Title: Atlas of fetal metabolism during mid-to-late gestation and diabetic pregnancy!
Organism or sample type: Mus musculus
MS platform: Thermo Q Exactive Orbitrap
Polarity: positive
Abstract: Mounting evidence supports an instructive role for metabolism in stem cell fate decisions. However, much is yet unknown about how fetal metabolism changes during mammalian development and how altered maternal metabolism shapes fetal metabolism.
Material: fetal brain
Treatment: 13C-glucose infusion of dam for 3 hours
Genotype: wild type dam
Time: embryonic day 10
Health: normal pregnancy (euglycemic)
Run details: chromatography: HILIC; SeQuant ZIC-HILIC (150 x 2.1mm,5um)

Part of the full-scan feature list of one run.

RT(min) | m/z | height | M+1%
16.66 | 286.9276 | 1.5e4 | -
16.66 | 145.9799 | 1.4e4 | -
16.66 | 633.3477 | 1.4e4 | -
16.66 | 720.7740 | 1.3e4 | -
16.66 | 804.7547 | 1.3e4 | -
16.66 | 658.7726 | 1.2e4 | -
16.66 | 622.3574 | 1.1e4 | -
16.66 | 174.1276 | 9.0e3 | -
16.66 | 169.9796 | 8.8e3 | -
16.66 | 84.9635 | 8.0e3 | -
16.71 | 168.9685 | 8.3e4 | -
16.71 | 140.9713 | 6.3e4 | -
16.71 | 128.9466 | 5.5e4 | -
16.71 | 168.9196 | 4.6e4 | -
16.71 | 206.9430 | 3.8e4 | -
16.71 | 766.8063 | 3.3e4 | -
16.71 | 234.9581 | 3.1e4 | -
16.71 | 724.8152 | 2.6e4 | -
16.71 | 682.8241 | 2.6e4 | -
16.71 | 892.7800 | 2.0e4 | -
16.71 | 934.7688 | 1.7e4 | -
16.71 | 143.9846 | 1.3e4 | -
16.71 | 168.9585 | 1.3e4 | -
16.71 | 106.9839 | 1.3e4 | -
16.77 | 128.9455 | 3.1e4 | -
16.77 | 128.9628 | 2.8e4 | -
16.77 | 808.7969 | 2.6e4 | -
16.77 | 128.9424 | 2.4e4 | -
16.77 | 861.7784 | 2.1e4 | -
16.77 | 598.8414 | 1.9e4 | -
16.77 | 984.7477 | 1.8e4 | -
16.77 | 671.8327 | 1.8e4 | -
16.77 | 903.7695 | 1.6e4 | -
16.77 | 84.9117 | 1.4e4 | -
16.77 | 629.8420 | 1.3e4 | -
16.77 | 257.1491 | 1.1e4 | -
16.77 | 118.0726 | 8.2e3 | -
16.83 | 396.8735 | 1.4e5 | -
16.83 | 542.8561 | 1.3e5 | -
16.83 | 356.8550 | 1.0e5 | -
